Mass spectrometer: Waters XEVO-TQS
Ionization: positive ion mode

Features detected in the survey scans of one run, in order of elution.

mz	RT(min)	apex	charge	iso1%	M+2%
157.952	5.45	5.2e6	-	-	-
68.936	5.45	5.2e6	-	-	-
253.108	5.45	4.8e6	-	-	-
69.128	5.45	4.5e6	-	-	-
128.814	5.45	4.0e6	-	-	-
194.965	5.45	3.6e6	-	-	-
148.730	5.49	1.6e7	-	-	-
293.128	5.49	1.6e7	-	-	-
148.859	5.49	1.4e7	-	-	-
148.923	5.49	1.3e7	-	-	-
148.987	5.49	1.2e7	-	-	-
148.666	5.49	1.2e7	-	-	-
148.794	5.49	1.2e7	-	-	-
293.000	5.49	1.1e7	-	-	-
149.051	5.49	1.1e7	-	-	-
293.192	5.49	1.1e7	-	-	-
293.256	5.49	1.0e7	-	-	-
292.872	5.49	1.0e7	-	-	-
292.936	5.49	9.9e6	-	-	-
293.384	5.49	9.7e6	-	-	-
148.538	5.49	9.5e6	-	-	-
293.448	5.49	9.3e6	-	-	-
149.115	5.49	9.0e6	-	-	-
149.243	5.49	7.2e6	-	-	-
293.512	5.49	7.2e6	-	-	-
146.361	5.49	5.3e6	-	-	-
69.192	5.49	5.0e6	-	-	-
293.576	5.49	4.5e6	-	-	-
150.075	5.49	4.4e6	-	-	-
118.120	5.49	4.1e6	-	-	-
253.812	5.49	3.1e6	-	-	-
222.308	5.52	4.7e6	-	-	-
99.484	5.52	3.9e6	-	-	-
272.061	5.56	1.2e7	-	-	-
272.254	5.56	9.7e6	-	-	-
271.933	5.56	8.8e6	-	-	-
147.386	5.56	8.4e6	-	-	-
150.267	5.56	4.4e6	-	-	-
226.662	5.56	3.6e6	-	-	-
228.199	5.59	4.2e7	-	-	-
228.263	5.59	4.1e7	-	-	-
228.135	5.59	3.9e7	-	-	-
228.007	5.59	3.8e7	-	-	-
228.071	5.59	3.8e7	-	-	-
228.327	5.59	3.8e7	-	-	-
227.879	5.59	3.7e7	-	-	-
227.943	5.59	3.4e7	-	-	-
228.455	5.59	3.2e7	-	-	-
228.391	5.59	3.1e7	-	-	-
227.815	5.59	2.9e7	-	-	-
249.970	5.59	2.7e7	-	-	-
250.098	5.59	2.6e7	-	-	-
227.751	5.59	2.3e7	-	-	-
228.519	5.59	2.3e7	-	-	-
250.034	5.59	2.3e7	-	-	-
250.227	5.59	2.2e7	-	-	-
249.778	5.59	2.2e7	-	-	-
249.842	5.59	2.2e7	-	-	-
250.291	5.59	2.1e7	-	-	-
250.355	5.59	2.0e7	-	-	-
250.162	5.59	2.0e7	-	-	-
278.721	5.59	2.0e7	-	-	-
249.906	5.59	2.0e7	-	-	-
249.714	5.59	2.0e7	-	-	-
227.687	5.59	1.9e7	-	-	-
250.419	5.59	1.7e7	-	-	-
250.483	5.59	1.6e7	-	-	-
249.650	5.59	1.4e7	-	-	-
229.096	5.59	8.5e6	-	-	-
266.042	5.59	8.4e6	-	-	-
271.805	5.59	7.8e6	-	-	-
229.160	5.59	6.8e6	-	-	-
266.171	5.59	6.3e6	-	-	-
279.873	5.59	6.1e6	-	-	-
280.322	5.59	5.8e6	-	-	-
266.107	5.59	5.8e6	-	-	-
251.507	5.59	4.9e6	-	-	-
100.188	5.62	1.4e7	-	-	-
217.121	5.62	7.6e6	-	-	-
279.553	5.62	7.0e6	-	-	-
221.860	5.62	5.9e6	-	-	-
221.988	5.62	5.6e6	-	-	-
216.993	5.62	5.2e6	-	-	-
221.796	5.62	5.1e6	-	-	-
217.185	5.62	5.0e6	-	-	-
222.116	5.62	4.9e6	-	-	-
118.248	5.62	3.9e6	-	-	-
129.071	5.62	3.6e6	-	-	-
146.489	5.66	2.1e7	-	-	-
234.218	5.66	1.1e7	-	-	-
234.154	5.66	1.1e7	-	-	-
233.834	5.66	1.1e7	-	-	-
233.898	5.66	1.0e7	-	-	-
233.770	5.66	9.3e6	-	-	-
234.026	5.66	9.1e6	-	-	-
233.962	5.66	8.3e6	-	-	-
234.090	5.66	7.8e6	-	-	-
233.642	5.66	7.7e6	-	-	-
234.346	5.66	6.9e6	-	-	-
177.611	5.66	6.8e6	-	-	-
234.282	5.66	6.5e6	-	-	-
222.052	5.66	5.3e6	-	-	-
117.928	5.66	5.2e6	-	-	-
217.249	5.66	5.0e6	-	-	-
251.635	5.66	4.6e6	-	-	-
150.139	5.66	4.2e6	-	-	-
178.572	5.66	3.8e6	-	-	-
219.106	5.69	1.9e7	-	-	-
218.850	5.69	1.7e7	-	-	-
219.042	5.69	1.6e7	-	-	-
218.978	5.69	1.6e7	-	-	-
218.914	5.69	1.5e7	-	-	-
219.234	5.69	1.5e7	-	-	-
219.170	5.69	1.5e7	-	-	-
145.400	5.69	1.4e7	-	-	-
218.786	5.69	1.3e7	-	-	-
219.362	5.69	1.2e7	-	-	-
219.298	5.69	1.2e7	-	-	-
218.722	5.69	1.2e7	-	-	-
219.426	5.69	1.2e7	-	-	-
177.739	5.69	8.6e6	-	-	-
233.706	5.69	8.6e6	-	-	-
218.658	5.69	8.4e6	-	-	-
233.578	5.69	7.2e6	-	-	-
68.680	5.69	4.4e6	-	-	-
69.000	5.69	4.3e6	-	-	-
170.951	5.69	4.1e6	-	-	-
216.673	5.69	4.0e6	-	-	-
150.203	5.69	3.7e6	-	-	-
178.188	5.73	1.1e7	-	-	-
177.867	5.73	9.9e6	-	-	-
100.380	5.73	8.6e6	-	-	-
219.490	5.73	8.2e6	-	-	-
74.187	5.73	7.9e6	-	-	-
178.380	5.73	7.8e6	-	-	-
74.059	5.73	7.2e6	-	-	-
279.681	5.73	6.1e6	-	-	-
171.272	5.73	5.6e6	-	-	-
73.547	5.73	5.5e6	-	-	-
181.710	5.73	4.6e6	-	-	-
56.063	5.73	4.4e6	-	-	-
145.977	5.73	4.1e6	-	-	-
171.336	5.73	3.3e6	-	-	-
161.090	5.73	3.2e6	-	-	-
73.931	5.76	7.7e6	-	-	-
279.937	5.76	7.2e6	-	-	-
129.135	5.76	5.8e6	-	-	-
149.947	5.76	5.4e6	-	-	-
182.158	5.76	4.9e6	-	-	-
216.801	5.76	4.7e6	-	-	-
239.277	5.76	4.2e6	-	-	-
56.319	5.76	4.0e6	-	-	-
87.892	5.76	4.0e6	-	-	-
118.312	5.76	3.9e6	-	-	-
328.152	5.76	3.3e6	-	-	-
73.995	5.79	7.3e6	-	-	-
217.057	5.79	6.0e6	-	-	-
217.313	5.79	5.3e6	-	-	-
216.929	5.79	5.2e6	-	-	-
170.887	5.79	5.0e6	-	-	-
171.400	5.79	4.0e6	-	-	-
239.021	5.79	3.6e6	-	-	-
160.834	5.79	3.3e6	-	-	-
144.952	5.83	6.2e7	-	-	-
99.676	5.83	1.1e7	-	-	-
74.123	5.83	8.3e6	-	-	-
129.007	5.83	5.3e6	-	-	-
128.686	5.83	4.6e6	-	-	-
145.849	5.83	4.1e6	-	-	-
117.864	5.83	4.0e6	-	-	-
146.233	5.83	3.5e6	-	-	-
144.696	5.86	6.5e7	-	-	-
145.016	5.86	6.5e7	-	-	-
144.888	5.86	6.4e7	-	-	-
144.824	5.86	6.1e7	-	-	-
145.144	5.86	5.8e7	-	-	-
144.632	5.86	5.6e7	-	-	-
144.504	5.86	4.7e7	-	-	-
145.208	5.86	4.7e7	-	-	-
146.873	5.86	3.1e7	-	-	-
147.065	5.86	2.8e7	-	-	-
146.809	5.86	2.8e7	-	-	-
146.745	5.86	2.7e7	-	-	-
145.336	5.86	2.6e7	-	-	-
144.376	5.86	1.8e7	-	-	-
147.322	5.86	1.3e7	-	-	-
99.612	5.86	9.7e6	-	-	-
235.563	5.86	6.6e6	-	-	-
233.450	5.86	6.3e6	-	-	-
216.865	5.86	5.5e6	-	-	-
222.244	5.86	5.1e6	-	-	-
74.379	5.86	4.8e6	-	-	-
221.732	5.86	4.1e6	-	-	-
87.636	5.86	3.3e6	-	-	-
221.668	5.86	3.2e6	-	-	-
144.760	5.90	5.6e7	-	-	-
146.937	5.90	2.8e7	-	-	-
146.681	5.90	2.5e7	-	-	-
329.433	5.90	1.6e7	-	-	-
329.497	5.90	1.5e7	-	-	-
100.060	5.90	1.4e7	-	-	-
145.465	5.90	7.7e6	-	-	-
251.763	5.90	5.2e6	-	-	-
222.372	5.90	5.0e6	-	-	-
239.213	5.90	4.5e6	-	-	-
226.726	5.90	4.1e6	-	-	-
170.759	5.90	4.0e6	-	-	-
171.144	5.90	3.7e6	-	-	-
238.957	5.90	3.6e6	-	-	-
114.085	5.90	3.6e6	-	-	-
144.568	5.93	5.1e7	-	-	-
145.272	5.93	3.8e7	-	-	-
144.440	5.93	3.6e7	-	-	-
147.130	5.93	2.8e7	-	-	-
146.553	5.93	2.7e7	-	-	-
146.425	5.93	1.7e7	-	-	-
329.369	5.93	1.5e7	-	-	-
329.561	5.93	1.1e7	-	-	-
73.739	5.93	7.2e6	-	-	-
279.745	5.93	6.1e6	-	-	-
145.721	5.93	6.0e6	-	-	-
56.191	5.93	5.7e6	-	-	-
297.226	5.93	5.3e6	-	-	-
216.737	5.93	5.2e6	-	-	-
56.127	5.93	4.9e6	-	-	-
252.083	5.93	4.9e6	-	-	-
279.809	5.93	4.6e6	-	-	-
145.657	5.93	4.4e6	-	-	-
146.105	5.93	4.2e6	-	-	-
128.750	5.93	3.9e6	-	-	-
329.881	5.93	3.7e6	-	-	-
145.080	5.96	6.0e7	-	-	-
147.001	5.96	2.9e7	-	-	-
146.617	5.96	2.6e7	-	-	-
147.194	5.96	2.4e7	-	-	-
147.258	5.96	1.9e7	-	-	-
194.261	5.96	1.0e7	-	-	-
194.325	5.96	9.6e6	-	-	-
194.133	5.96	9.5e6	-	-	-
194.069	5.96	9.4e6	-	-	-
194.197	5.96	9.1e6	-	-	-
177.803	5.96	9.0e6	-	-	-
194.005	5.96	8.7e6	-	-	-
193.941	5.96	8.2e6	-	-	-
321.365	5.96	7.5e6	-	-	-
193.812	5.96	7.4e6	-	-	-
320.789	5.96	7.3e6	-	-	-
193.876	5.96	7.3e6	-	-	-
321.493	5.96	7.2e6	-	-	-
193.748	5.96	7.1e6	-	-	-
227.110	5.96	6.6e6	-	-	-
361.767	5.96	6.6e6	-	-	-
193.620	5.96	6.3e6	-	-	-
194.389	5.96	6.2e6	-	-	-
362.984	5.96	5.8e6	-	-	-
227.431	5.96	5.6e6	-	-	-
251.955	5.96	5.4e6	-	-	-
251.891	5.96	5.3e6	-	-	-
146.041	5.96	5.3e6	-	-	-
68.872	5.96	5.1e6	-	-	-
233.386	5.96	4.9e6	-	-	-
146.169	5.96	4.7e6	-	-	-
55.679	5.96	4.7e6	-	-	-
171.016	5.96	4.6e6	-	-	-
252.212	5.96	4.3e6	-	-	-
145.593	5.96	4.2e6	-	-	-
252.276	5.96	4.1e6	-	-	-
238.829	5.96	3.8e6	-	-	-
253.940	5.96	3.5e6	-	-	-
194.901	5.96	3.2e6	-	-	-
361.063	6.00	2.6e7	-	-	-
214.176	6.00	2.2e7	-	-	-
214.304	6.00	2.2e7	-	-	-
213.983	6.00	2.1e7	-	-	-
358.438	6.00	1.9e7	-	-	-
213.919	6.00	1.8e7	-	-	-
214.112	6.00	1.7e7	-	-	-
213.855	6.00	1.5e7	-	-	-
321.301	6.00	1.1e7	-	-	-
320.853	6.00	9.6e6	-	-	-
362.151	6.00	6.8e6	-	-	-
235.499	6.00	6.5e6	-	-	-
321.557	6.00	6.4e6	-	-	-
233.514	6.00	6.0e6	-	-	-
221.924	6.00	5.9e6	-	-	-
362.087	6.00	5.6e6	-	-	-
361.319	6.03	1.4e7	-	-	-
359.526	6.03	9.8e6	-	-	-
359.654	6.03	8.2e6	-	-	-
280.001	6.03	5.7e6	-	-	-
55.743	6.03	5.3e6	-	-	-
55.999	6.03	5.1e6	-	-	-
362.407	6.03	4.6e6	-	-	-
180.173	6.03	4.3e6	-	-	-
360.422	6.07	1.6e7	-	-	-
343.455	6.07	1.1e7	-	-	-
359.974	6.07	9.8e6	-	-	-
359.910	6.07	9.3e6	-	-	-
359.718	6.07	9.3e6	-	-	-
360.038	6.07	8.8e6	-	-	-
343.519	6.07	8.1e6	-	-	-
360.230	6.07	7.4e6	-	-	-
360.294	6.07	7.2e6	-	-	-
280.193	6.07	6.9e6	-	-	-
280.065	6.07	6.9e6	-	-	-
280.258	6.07	6.3e6	-	-	-
251.699	6.07	5.7e6	-	-	-
343.583	6.07	5.5e6	-	-	-
299.147	6.07	4.9e6	-	-	-
344.095	6.07	4.6e6	-	-	-
56.255	6.07	4.0e6	-	-	-
342.943	6.10	2.6e7	-	-	-
343.263	6.10	2.0e7	-	-	-
343.327	6.10	1.8e7	-	-	-
360.166	6.10	9.1e6	-	-	-
358.374	6.10	8.6e6	-	-	-
361.831	6.10	8.5e6	-	-	-
73.803	6.10	7.6e6	-	-	-
361.703	6.10	6.0e6	-	-	-
362.215	6.10	5.9e6	-	-	-
362.919	6.10	5.5e6	-	-	-
362.599	6.10	5.1e6	-	-	-
362.343	6.10	5.0e6	-	-	-
362.727	6.10	4.7e6	-	-	-
299.403	6.10	4.5e6	-	-	-
170.823	6.10	3.9e6	-	-	-
360.743	6.13	3.0e7	-	-	-
343.071	6.13	2.9e7	-	-	-
343.007	6.13	2.8e7	-	-	-
343.135	6.13	2.7e7	-	-	-
342.815	6.13	2.6e7	-	-	-
361.127	6.13	2.5e7	-	-	-
360.615	6.13	2.5e7	-	-	-
342.879	6.13	2.5e7	-	-	-
361.191	6.13	2.3e7	-	-	-
343.199	6.13	2.3e7	-	-	-
360.550	6.13	2.2e7	-	-	-
342.687	6.13	2.1e7	-	-	-
360.486	6.13	2.0e7	-	-	-
359.398	6.13	1.9e7	-	-	-
361.255	6.13	1.8e7	-	-	-
99.932	6.13	1.5e7	-	-	-
99.868	6.13	1.3e7	-	-	-
361.383	6.13	1.3e7	-	-	-
359.462	6.13	1.2e7	-	-	-
99.804	6.13	1.2e7	-	-	-
99.740	6.13	1.2e7	-	-	-
360.102	6.13	1.1e7	-	-	-
359.590	6.13	9.9e6	-	-	-
359.846	6.13	9.2e6	-	-	-
361.575	6.13	8.5e6	-	-	-
361.511	6.13	8.5e6	-	-	-
359.782	6.13	8.0e6	-	-	-
343.839	6.13	6.4e6	-	-	-
74.315	6.13	6.3e6	-	-	-
361.895	6.13	6.1e6	-	-	-
363.176	6.13	6.0e6	-	-	-
344.159	6.13	5.9e6	-	-	-
100.445	6.13	5.5e6	-	-	-
361.959	6.13	5.3e6	-	-	-
343.775	6.13	5.3e6	-	-	-
362.279	6.13	5.1e6	-	-	-
361.639	6.13	5.0e6	-	-	-
362.535	6.13	4.9e6	-	-	-
235.371	6.13	4.8e6	-	-	-
344.351	6.13	4.6e6	-	-	-
238.893	6.13	3.9e6	-	-	-
344.928	6.17	1.3e7	-	-	-
178.124	6.17	1.1e7	-	-	-
361.447	6.17	8.7e6	-	-	-
116.135	6.20	5.5e7	-	-	-
116.006	6.20	5.3e7	-	-	-
115.942	6.20	5.3e7	-	-	-
116.070	6.20	5.2e7	-	-	-
115.878	6.20	5.1e7	-	-	-
116.199	6.20	4.9e7	-	-	-
116.263	6.20	4.8e7	-	-	-
115.750	6.20	4.3e7	-	-	-
115.814	6.20	4.2e7	-	-	-
326.871	6.24	7.3e7	-	-	-
326.807	6.24	7.1e7	-	-	-
327.000	6.24	6.8e7	-	-	-
326.936	6.24	6.7e7	-	-	-
327.128	6.24	6.7e7	-	-	-
327.064	6.24	6.6e7	-	-	-
327.192	6.24	6.5e7	-	-	-
326.743	6.24	6.3e7	-	-	-
326.679	6.24	6.3e7	-	-	-
327.256	6.24	6.2e7	-	-	-
326.615	6.24	5.6e7	-	-	-
329.048	6.24	5.3e7	-	-	-
328.920	6.24	5.3e7	-	-	-
328.856	6.24	5.2e7	-	-	-
328.984	6.24	4.9e7	-	-	-
329.113	6.24	4.8e7	-	-	-
326.551	6.24	4.8e7	-	-	-
327.320	6.24	4.6e7	-	-	-
328.792	6.24	4.5e7	-	-	-
329.177	6.24	4.0e7	-	-	-
329.241	6.24	4.0e7	-	-	-
